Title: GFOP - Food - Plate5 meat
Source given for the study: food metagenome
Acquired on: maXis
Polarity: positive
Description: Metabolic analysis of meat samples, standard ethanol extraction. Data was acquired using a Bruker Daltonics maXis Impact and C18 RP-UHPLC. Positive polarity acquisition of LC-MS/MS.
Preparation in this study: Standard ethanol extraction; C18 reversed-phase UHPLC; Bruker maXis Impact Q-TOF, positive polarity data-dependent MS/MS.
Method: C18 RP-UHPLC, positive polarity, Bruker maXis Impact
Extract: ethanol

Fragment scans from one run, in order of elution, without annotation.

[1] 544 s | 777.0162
Product m/z;RelativeIntensity
133.091;0.068
171.141;0.151
184.077;1.000
185.081;0.063
199.173;0.363
200.177;0.043
227.206;0.450
228.209;0.066
255.238;0.180
256.240;0.053

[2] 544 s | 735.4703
Product m/z;RelativeIntensity
133.088;0.025
171.143;0.052
184.078;0.419
185.081;0.030
199.174;0.273
200.177;0.027
227.206;0.350
228.210;0.057
255.240;0.037
735.468;1.000

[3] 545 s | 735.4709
Product m/z;RelativeIntensity
133.090;0.028
171.142;0.058
184.077;0.347
185.083;0.027
199.174;0.266
200.177;0.045
227.207;0.267
228.211;0.052
255.239;0.079
735.468;1.000

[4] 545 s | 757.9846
Product m/z;RelativeIntensity
171.142;0.041
184.078;1.000
185.081;0.057
199.174;0.127
227.206;0.118
255.237;0.047
757.984;0.484

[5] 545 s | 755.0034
Product m/z;RelativeIntensity
171.142;0.064
184.078;1.000
185.081;0.056
199.174;0.151
227.206;0.139
255.237;0.064

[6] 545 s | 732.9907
Product m/z;RelativeIntensity
133.091;0.043
171.142;0.085
184.078;1.000
185.081;0.055
199.174;0.343
200.179;0.048
227.206;0.363
228.210;0.035
255.238;0.097
730.555;0.075

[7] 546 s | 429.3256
Product m/z;RelativeIntensity
116.020;0.086
268.307;0.403
269.306;0.077
280.302;0.085
283.251;0.096
326.298;1.000
327.298;0.278
328.297;0.075
412.298;0.077
429.326;0.377

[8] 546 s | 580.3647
Product m/z;RelativeIntensity
109.104;0.011
127.115;0.021
171.142;0.220
172.144;0.031
199.175;0.010
227.205;0.261
228.211;0.054
311.302;0.053
479.264;0.010
580.365;1.000

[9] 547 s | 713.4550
Product m/z;RelativeIntensity
133.089;0.042
171.142;0.056
184.078;0.165
199.175;0.203
200.177;0.030
227.205;0.211
228.208;0.034
255.237;0.074
575.520;0.098
713.453;1.000

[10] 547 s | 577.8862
Product m/z;RelativeIntensity
171.142;0.626
172.147;0.062
199.175;0.115
227.207;1.000
228.209;0.194
311.303;0.170

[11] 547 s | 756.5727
Product m/z;RelativeIntensity
184.077;1.000
185.080;0.060
227.206;0.042
756.573;0.105

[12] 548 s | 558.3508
Product m/z;RelativeIntensity
127.114;0.012
171.142;0.158
172.144;0.035
199.176;0.013
227.205;0.214
228.207;0.041
311.302;0.034
558.351;1.000

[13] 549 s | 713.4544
Product m/z;RelativeIntensity
171.141;0.094
184.077;0.268
199.173;0.174
200.174;0.036
227.206;0.271
228.209;0.057
255.236;0.086
575.517;0.196
666.497;0.038
713.453;1.000

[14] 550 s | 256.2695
Product m/z;RelativeIntensity
69.073;0.050
70.067;0.096
83.088;0.086
84.084;0.201
238.259;0.150
256.270;1.000

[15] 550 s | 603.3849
Product m/z;RelativeIntensity
99.045;0.012
227.208;0.013
262.256;0.014
311.301;0.366
312.305;0.056
313.306;0.011
435.225;0.015
567.315;0.013
603.385;1.000

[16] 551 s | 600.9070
Product m/z;RelativeIntensity
177.119;0.045
227.208;0.108
311.301;1.000
312.307;0.146

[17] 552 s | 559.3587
Product m/z;RelativeIntensity
171.141;0.017
227.207;0.014
311.301;0.266
312.305;0.059
391.203;0.010
559.358;1.000

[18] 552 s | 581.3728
Product m/z;RelativeIntensity
95.086;0.017
184.077;0.024
227.205;0.017
311.302;0.369
312.304;0.092
313.306;0.023
347.169;0.018
435.233;0.019
581.372;1.000

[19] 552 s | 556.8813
Product m/z;RelativeIntensity
227.204;0.045
311.302;1.000
312.307;0.250
391.203;0.037

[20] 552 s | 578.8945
Product m/z;RelativeIntensity
171.142;0.068
227.206;0.097
311.302;1.000
312.304;0.249

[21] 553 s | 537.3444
Product m/z;RelativeIntensity
99.047;0.009
109.106;0.009
171.139;0.017
227.208;0.017
311.301;0.292
312.303;0.086
391.203;0.009
537.344;1.000

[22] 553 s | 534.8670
Product m/z;RelativeIntensity
89.063;0.052
95.088;0.042
99.048;0.038
171.142;0.073
227.205;0.078
311.302;1.000
312.305;0.211
391.204;0.037

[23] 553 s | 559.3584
Product m/z;RelativeIntensity
311.301;0.694
312.306;0.150
559.356;1.000

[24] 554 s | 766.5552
Product m/z;RelativeIntensity
184.077;0.317
203.184;0.050
265.258;0.035
330.287;0.057
339.296;0.286
340.302;0.071
361.283;0.040
625.533;1.000
626.537;0.478
627.539;0.115

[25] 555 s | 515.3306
Product m/z;RelativeIntensity
311.301;0.254
312.304;0.092
515.331;1.000

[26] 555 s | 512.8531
Product m/z;RelativeIntensity
89.061;0.091
133.090;0.123
227.204;0.129
311.302;1.000
312.303;0.129
347.176;0.092

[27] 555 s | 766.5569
Product m/z;RelativeIntensity
184.077;0.493
203.183;0.064
265.257;0.041
330.286;0.056
339.297;0.281
340.301;0.055
361.284;0.043
625.533;1.000
626.536;0.449
627.543;0.114

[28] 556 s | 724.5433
Product m/z;RelativeIntensity
184.077;0.226
266.289;0.088
279.274;0.110
361.282;1.000
362.285;0.258
364.269;0.236
542.505;0.239
543.507;0.090
583.521;0.121
666.495;0.258

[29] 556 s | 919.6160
Product m/z;RelativeIntensity
227.206;0.044
311.303;0.051
312.305;0.050
917.601;0.493
919.616;1.000

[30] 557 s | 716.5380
Product m/z;RelativeIntensity
184.077;0.377
204.090;0.055
263.239;0.042
264.274;0.086
282.286;0.041
337.280;0.053
575.516;1.000
576.521;0.427
577.524;0.093
713.446;0.041

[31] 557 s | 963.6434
Product m/z;RelativeIntensity
133.089;0.065
171.142;0.273
177.118;0.054
227.205;1.000
228.208;0.158
311.302;0.162
312.303;0.055
960.702;0.092
961.703;0.055
963.644;0.252

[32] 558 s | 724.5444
Product m/z;RelativeIntensity
184.077;0.150
203.185;0.117
266.290;0.082
279.274;0.163
361.282;1.000
362.285;0.250
364.270;0.251
583.522;0.104
584.526;0.080
666.500;0.068

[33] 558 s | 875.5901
Product m/z;RelativeIntensity
227.207;0.056
311.302;0.035
312.306;0.032
603.553;0.046
604.551;0.017
873.574;0.438
875.590;1.000

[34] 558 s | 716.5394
Product m/z;RelativeIntensity
184.077;0.400
186.080;0.051
204.091;0.048
264.276;0.082
306.285;0.052
337.283;0.041
575.517;1.000
576.520;0.435
577.528;0.077
714.557;0.040

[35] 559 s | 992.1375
Product m/z;RelativeIntensity
133.088;0.070
183.180;0.029
199.174;0.047
227.205;0.781
228.209;0.108
255.236;0.055
989.160;0.043
989.646;0.072
990.152;0.048
992.134;1.000

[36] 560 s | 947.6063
Product m/z;RelativeIntensity
133.089;0.069
199.174;0.033
227.205;0.818
228.209;0.130
255.238;0.026
945.125;0.052
945.625;0.053
947.604;1.000

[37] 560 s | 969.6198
Product m/z;RelativeIntensity
89.062;0.028
133.087;0.053
199.173;0.030
227.205;0.792
228.209;0.127
255.238;0.029
903.574;0.025
967.141;0.059
967.648;0.096
969.617;1.000

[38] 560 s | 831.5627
Product m/z;RelativeIntensity
184.077;0.360
227.205;0.129
228.211;0.030
311.300;0.043
829.546;1.000
831.562;0.743

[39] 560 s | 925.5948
Product m/z;RelativeIntensity
133.090;0.061
177.115;0.030
227.206;0.823
228.209;0.147
627.550;0.089
921.633;0.077
922.639;0.073
923.111;0.044
923.646;0.409
925.591;1.000

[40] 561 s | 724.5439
Product m/z;RelativeIntensity
119.088;0.055
184.077;0.130
203.184;0.103
266.290;0.104
269.232;0.053
279.275;0.151
361.282;1.000
362.286;0.261
364.270;0.235
583.521;0.122

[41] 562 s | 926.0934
Product m/z;RelativeIntensity
133.089;0.042
183.177;0.026
199.174;0.025
227.206;0.676
228.209;0.124
255.237;0.032
627.549;0.067
923.117;0.028
923.620;0.054
926.093;1.000

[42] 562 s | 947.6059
Product m/z;RelativeIntensity
133.090;0.041
177.116;0.024
199.173;0.047
227.205;0.653
228.209;0.113
255.237;0.048
882.069;0.021
945.122;0.042
945.623;0.044
947.605;1.000

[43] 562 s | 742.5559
Product m/z;RelativeIntensity
184.077;0.114
263.242;0.046
265.257;0.039
306.285;0.042
337.282;0.041
601.533;1.000
602.536;0.460
603.538;0.084
703.484;0.030

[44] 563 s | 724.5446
Product m/z;RelativeIntensity
119.088;0.055
184.078;0.168
203.183;0.107
266.290;0.087
269.234;0.053
279.274;0.153
361.282;1.000
362.285;0.269
364.270;0.216
583.520;0.113

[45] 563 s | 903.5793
Product m/z;RelativeIntensity
133.088;0.038
199.173;0.030
227.205;0.724
228.209;0.117
255.237;0.028
603.549;0.096
604.552;0.030
901.098;0.034
901.598;0.039
903.577;1.000

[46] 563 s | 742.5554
Product m/z;RelativeIntensity
184.077;0.106
263.243;0.038
265.259;0.051
306.286;0.042
337.281;0.035
339.298;0.038
601.533;1.000
602.537;0.456
603.540;0.084

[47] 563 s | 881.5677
Product m/z;RelativeIntensity
133.088;0.051
177.116;0.025
183.179;0.026
227.205;0.805
228.209;0.125
255.238;0.026
879.085;0.032
879.587;0.035
881.564;1.000

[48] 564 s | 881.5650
Product m/z;RelativeIntensity
133.088;0.034
183.179;0.022
199.173;0.023
227.206;0.709
228.208;0.118
255.236;0.031
879.580;0.026
881.564;1.000

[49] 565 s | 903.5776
Product m/z;RelativeIntensity
133.089;0.037
183.179;0.025
199.174;0.039
227.205;0.626
228.209;0.099
255.238;0.039
603.548;0.136
604.552;0.040
901.100;0.028
903.576;1.000

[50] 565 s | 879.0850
Product m/z;RelativeIntensity
133.089;0.065
183.178;0.037
199.174;0.046
227.205;1.000
228.208;0.157
255.238;0.056
603.549;0.064
604.553;0.033
879.086;0.034

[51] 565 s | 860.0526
Product m/z;RelativeIntensity
133.088;0.037
183.178;0.022
199.172;0.025
227.205;0.691
228.208;0.117
255.239;0.026
860.051;1.000

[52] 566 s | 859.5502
Product m/z;RelativeIntensity
133.088;0.032
183.179;0.024
199.174;0.031
227.205;0.704
228.209;0.104
255.238;0.033
859.549;1.000

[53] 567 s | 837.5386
Product m/z;RelativeIntensity
133.089;0.031
183.178;0.027
184.076;0.023
199.173;0.032
227.205;0.754
228.209;0.119
255.237;0.033
837.536;1.000

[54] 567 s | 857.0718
Product m/z;RelativeIntensity
133.088;0.052
183.178;0.039
199.173;0.061
227.205;1.000
228.209;0.150
255.237;0.070

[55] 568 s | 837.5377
Product m/z;RelativeIntensity
133.089;0.031
183.179;0.028
199.175;0.033
227.206;0.649
228.209;0.103
255.237;0.039
837.535;1.000

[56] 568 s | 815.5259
Product m/z;RelativeIntensity
133.088;0.028
183.178;0.026
184.077;0.058
199.173;0.025
227.205;0.676
228.209;0.118
255.238;0.033
815.523;1.000

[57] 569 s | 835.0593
Product m/z;RelativeIntensity
133.089;0.061
183.179;0.042
184.077;0.067
199.174;0.038
227.205;1.000
228.209;0.158
255.237;0.052

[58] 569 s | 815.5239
Product m/z;RelativeIntensity
133.089;0.028
183.178;0.022
184.077;0.054
199.173;0.029
227.205;0.583
228.209;0.084
255.236;0.033
815.522;1.000

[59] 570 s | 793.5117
Product m/z;RelativeIntensity
133.089;0.020
183.178;0.025
184.077;0.117
199.173;0.025
227.205;0.624
228.208;0.099
255.237;0.032
793.509;1.000

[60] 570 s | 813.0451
Product m/z;RelativeIntensity
133.088;0.046
183.178;0.039
184.077;0.076
199.173;0.048
227.205;1.000
228.209;0.159
255.236;0.063

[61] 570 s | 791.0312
Product m/z;RelativeIntensity
133.088;0.053
183.178;0.051
184.077;0.218
199.174;0.036
227.205;1.000
228.209;0.154
255.237;0.048

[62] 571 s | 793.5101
Product m/z;RelativeIntensity
133.089;0.020
183.178;0.028
184.077;0.133
199.173;0.031
227.205;0.553
228.208;0.094
255.237;0.030
793.508;1.000

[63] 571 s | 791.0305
Product m/z;RelativeIntensity
133.089;0.054
183.178;0.043
184.077;0.342
199.173;0.055
227.205;1.000
228.209;0.145
255.237;0.051

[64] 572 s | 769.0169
Product m/z;RelativeIntensity
133.089;0.050
183.178;0.054
184.077;0.408
185.079;0.043
199.174;0.047
227.205;1.000
228.208;0.162
255.237;0.048
625.531;0.141
626.536;0.057

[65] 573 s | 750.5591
Product m/z;RelativeIntensity
184.077;0.495
203.184;0.102
227.205;0.890
228.208;0.142
361.282;1.000
362.285;0.299
387.297;0.610
388.300;0.168
390.285;0.239
609.538;0.219

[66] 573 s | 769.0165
Product m/z;RelativeIntensity
183.178;0.039
184.077;0.546
185.080;0.086
199.173;0.055
227.205;1.000
228.209;0.171
255.237;0.075
625.531;0.166
626.536;0.073
765.584;0.041

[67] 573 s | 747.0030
Product m/z;RelativeIntensity
184.077;0.310
227.205;1.000
228.208;0.151
361.281;0.592
362.284;0.126
387.298;0.345
390.284;0.136
602.534;0.333
603.538;0.162
609.538;0.116

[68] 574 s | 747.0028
Product m/z;RelativeIntensity
184.077;0.423
227.205;1.000
228.208;0.144
361.281;0.792
362.284;0.125
387.298;0.498
390.285;0.148
602.535;0.380
603.539;0.161
609.539;0.147

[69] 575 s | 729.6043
Product m/z;RelativeIntensity
184.077;1.000
185.079;0.059
227.205;0.119
362.284;0.033
727.467;0.702
727.969;0.520

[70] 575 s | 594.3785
Product m/z;RelativeIntensity
171.143;0.117
199.174;0.083
200.174;0.030
227.205;0.148
255.238;0.153
256.240;0.030
264.273;0.084
298.316;0.168
299.317;0.043
594.378;1.000

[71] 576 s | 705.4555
Product m/z;RelativeIntensity
184.077;1.000
185.080;0.058
227.205;0.181
228.209;0.035
705.454;0.380

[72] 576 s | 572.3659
Product m/z;RelativeIntensity
171.142;0.023
183.176;0.018
184.077;0.030
199.173;0.112
200.176;0.034
227.205;0.116
228.207;0.029
255.233;0.050
572.365;1.000

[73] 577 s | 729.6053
Product m/z;RelativeIntensity
184.077;1.000
185.080;0.080
227.206;0.064
727.467;0.623
727.968;0.488

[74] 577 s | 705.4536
Product m/z;RelativeIntensity
184.077;1.000
185.080;0.066
227.205;0.121
703.646;0.035
705.454;0.349

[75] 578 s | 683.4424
Product m/z;RelativeIntensity
133.087;0.022
227.205;0.441
228.206;0.058
255.237;0.039
364.367;0.041
381.392;0.130
382.397;0.025
645.641;0.122
646.644;0.066
683.439;1.000

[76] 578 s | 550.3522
Product m/z;RelativeIntensity
171.141;0.055
184.077;0.033
199.173;0.105
227.205;0.080
228.207;0.036
255.235;0.072
494.013;0.050
550.350;1.000

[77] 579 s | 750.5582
Product m/z;RelativeIntensity
184.076;0.790
203.183;0.100
292.307;0.071
361.281;1.000
362.285;0.222
364.269;0.076
387.297;0.431
388.301;0.131
390.285;0.255
609.538;0.145

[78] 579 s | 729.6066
Product m/z;RelativeIntensity
184.077;1.000
185.079;0.066
727.467;0.234
727.968;0.166

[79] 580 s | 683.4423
Product m/z;RelativeIntensity
89.063;0.014
183.176;0.019
184.077;0.031
199.174;0.020
227.205;0.286
228.206;0.058
255.238;0.058
283.263;0.015
645.636;0.027
683.439;1.000

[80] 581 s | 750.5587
Product m/z;RelativeIntensity
184.077;0.670
203.183;0.092
292.306;0.086
361.281;1.000
362.284;0.271
387.297;0.333
388.302;0.082
390.285;0.242
609.535;0.147
610.538;0.077

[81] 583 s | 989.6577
Product m/z;RelativeIntensity
171.141;0.028
199.171;0.048
200.176;0.023
227.205;0.087
228.208;0.029
255.236;0.047
256.234;0.011
985.706;0.020
986.705;0.017
989.659;1.000

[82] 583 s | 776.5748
Product m/z;RelativeIntensity
146.984;0.065
164.013;0.070
184.076;1.000
387.297;0.615
388.301;0.163
389.311;0.071
390.286;0.120
635.550;0.077
730.500;0.098
773.543;0.087

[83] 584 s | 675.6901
Product m/z;RelativeIntensity
184.077;1.000
185.080;0.056
227.204;0.193
255.236;0.194
303.313;0.062
311.264;0.239
313.283;0.043
321.320;0.111
338.349;0.359
339.350;0.093

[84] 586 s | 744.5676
Product m/z;RelativeIntensity
184.077;1.000
185.080;0.069
361.281;0.047
601.531;0.336
602.534;0.144
603.539;0.033
744.568;0.085

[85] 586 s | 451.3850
Product m/z;RelativeIntensity
184.077;0.040
451.383;1.000

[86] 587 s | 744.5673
Product m/z;RelativeIntensity
184.077;1.000
185.080;0.074
361.281;0.033
601.531;0.272
602.534;0.113
744.569;0.065

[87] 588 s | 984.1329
Product m/z;RelativeIntensity
133.088;0.042
227.205;0.371
228.208;0.045
255.236;0.348
256.240;0.059
896.577;0.030
981.152;0.033
981.650;0.061
982.143;0.036
984.131;1.000

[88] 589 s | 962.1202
Product m/z;RelativeIntensity
133.088;0.040
227.205;0.329
228.209;0.064
255.237;0.309
256.239;0.067
874.070;0.022
959.143;0.032
959.636;0.045
960.133;0.021
962.120;1.000

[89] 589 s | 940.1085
Product m/z;RelativeIntensity
133.088;0.034
199.173;0.025
227.205;0.311
228.208;0.054
255.236;0.332
256.240;0.059
637.567;0.026
937.628;0.040
938.123;0.021
940.105;1.000

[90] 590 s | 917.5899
Product m/z;RelativeIntensity
133.088;0.041
227.205;0.368
228.207;0.060
255.236;0.379
256.240;0.068
307.305;0.072
611.552;0.137
612.556;0.079
915.112;0.041
917.589;1.000

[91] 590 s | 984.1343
Product m/z;RelativeIntensity
227.204;0.314
255.237;0.383
256.240;0.072
283.270;0.061
896.079;0.111
896.577;0.113
897.080;0.077
917.585;0.063
918.088;0.089
984.132;1.000

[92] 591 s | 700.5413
Product m/z;RelativeIntensity
184.077;0.527
263.243;0.038
266.289;0.054
279.273;0.090
337.280;1.000
338.283;0.242
339.291;0.039
364.268;0.137
559.518;0.089
560.524;0.038

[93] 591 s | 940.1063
Product m/z;RelativeIntensity
133.087;0.024
199.173;0.024
227.205;0.265
228.208;0.054
255.236;0.269
256.240;0.049
283.268;0.023
637.568;0.022
937.625;0.041
940.105;1.000

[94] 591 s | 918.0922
Product m/z;RelativeIntensity
133.088;0.042
227.205;0.300
228.209;0.055
255.237;0.310
256.240;0.058
611.552;0.060
612.552;0.044
613.564;0.030
915.613;0.035
918.091;1.000

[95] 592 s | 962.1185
Product m/z;RelativeIntensity
199.172;0.043
227.205;0.267
255.236;0.244
283.271;0.055
874.067;0.098
874.569;0.089
895.578;0.051
896.082;0.061
959.633;0.047
962.119;1.000

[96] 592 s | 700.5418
Product m/z;RelativeIntensity
184.076;0.287
263.240;0.044
266.289;0.064
279.273;0.101
337.280;1.000
338.284;0.231
339.289;0.035
364.267;0.135
559.518;0.078
696.947;0.040

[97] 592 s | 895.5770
Product m/z;RelativeIntensity
133.088;0.028
199.174;0.017
227.205;0.288
228.209;0.045
255.237;0.318
256.241;0.063
588.556;0.020
893.096;0.026
893.602;0.024
895.576;1.000

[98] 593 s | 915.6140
Product m/z;RelativeIntensity
133.087;0.147
227.205;0.912
228.208;0.181
255.236;1.000
256.240;0.190
611.553;0.256
612.555;0.120
829.537;0.128
830.039;0.137
915.615;0.121

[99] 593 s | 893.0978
Product m/z;RelativeIntensity
133.088;0.106
227.205;0.951
228.208;0.143
255.237;1.000
256.240;0.220
307.305;0.156
587.550;0.376
588.553;0.174
808.023;0.058
893.100;0.080

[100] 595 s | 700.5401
Product m/z;RelativeIntensity
184.076;0.140
263.241;0.037
266.288;0.059
279.273;0.101
306.284;0.039
337.280;1.000
338.284;0.218
339.288;0.039
364.268;0.142
559.519;0.083

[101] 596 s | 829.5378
Product m/z;RelativeIntensity
133.088;0.025
184.077;0.050
199.172;0.012
227.204;0.285
228.207;0.042
255.236;0.269
256.240;0.055
283.268;0.010
827.555;0.011
829.535;1.000

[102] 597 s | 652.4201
Product m/z;RelativeIntensity
199.173;0.019
227.204;0.375
228.207;0.060
255.237;0.022
652.420;1.000

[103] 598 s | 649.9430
Product m/z;RelativeIntensity
199.171;0.108
227.205;1.000
228.208;0.128
255.236;0.131

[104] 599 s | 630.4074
Product m/z;RelativeIntensity
199.173;0.019
227.205;0.334
228.209;0.067
255.237;0.023
630.407;1.000

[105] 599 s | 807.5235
Product m/z;RelativeIntensity
146.984;0.056
184.077;0.193
227.205;0.248
255.237;0.240
256.241;0.049
621.496;0.089
745.492;0.073
804.565;0.098
805.570;0.059
807.522;1.000

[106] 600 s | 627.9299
Product m/z;RelativeIntensity
183.177;0.031
199.173;0.104
227.204;1.000
228.207;0.137
255.238;0.100

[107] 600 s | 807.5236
Product m/z;RelativeIntensity
146.984;0.078
184.076;0.254
227.205;0.221
255.236;0.231
621.496;0.130
622.501;0.062
745.493;0.083
804.566;0.114
805.569;0.069
807.523;1.000

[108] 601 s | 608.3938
Product m/z;RelativeIntensity
183.179;0.012
227.205;0.288
228.207;0.042
255.236;0.010
608.393;1.000

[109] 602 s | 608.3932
Product m/z;RelativeIntensity
199.172;0.095
227.204;0.556
228.207;0.088
255.234;0.075
256.243;0.021
283.265;0.031
605.533;0.017
608.393;1.000

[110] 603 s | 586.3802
Product m/z;RelativeIntensity
183.178;0.011
199.172;0.010
227.204;0.226
228.208;0.039
586.380;1.000

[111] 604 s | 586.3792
Product m/z;RelativeIntensity
199.175;0.032
227.204;0.256
228.209;0.049
255.237;0.033
586.380;1.000

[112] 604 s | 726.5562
Product m/z;RelativeIntensity
184.076;1.000
185.080;0.047
263.243;0.040
292.304;0.048
337.280;0.992
338.283;0.234
339.292;0.052
390.284;0.153
585.534;0.105
586.538;0.049

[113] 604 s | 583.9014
Product m/z;RelativeIntensity
99.046;0.050
199.171;0.128
227.204;1.000
228.208;0.182
255.239;0.147
283.268;0.056
558.020;0.062

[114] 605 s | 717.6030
Product m/z;RelativeIntensity
184.076;1.000
185.079;0.059
227.204;0.045
255.236;0.043

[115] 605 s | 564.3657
Product m/z;RelativeIntensity
199.170;0.012
227.204;0.166
228.206;0.037
255.237;0.025
282.280;0.013
283.287;0.007
310.316;0.021
561.527;0.007
564.365;1.000

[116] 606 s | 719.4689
Product m/z;RelativeIntensity
184.076;1.000
185.080;0.061
227.204;0.040
255.236;0.038
719.466;0.242

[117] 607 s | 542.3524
Product m/z;RelativeIntensity
184.075;0.221
227.205;0.254
542.351;1.000

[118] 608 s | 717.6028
Product m/z;RelativeIntensity
184.076;1.000
185.080;0.056
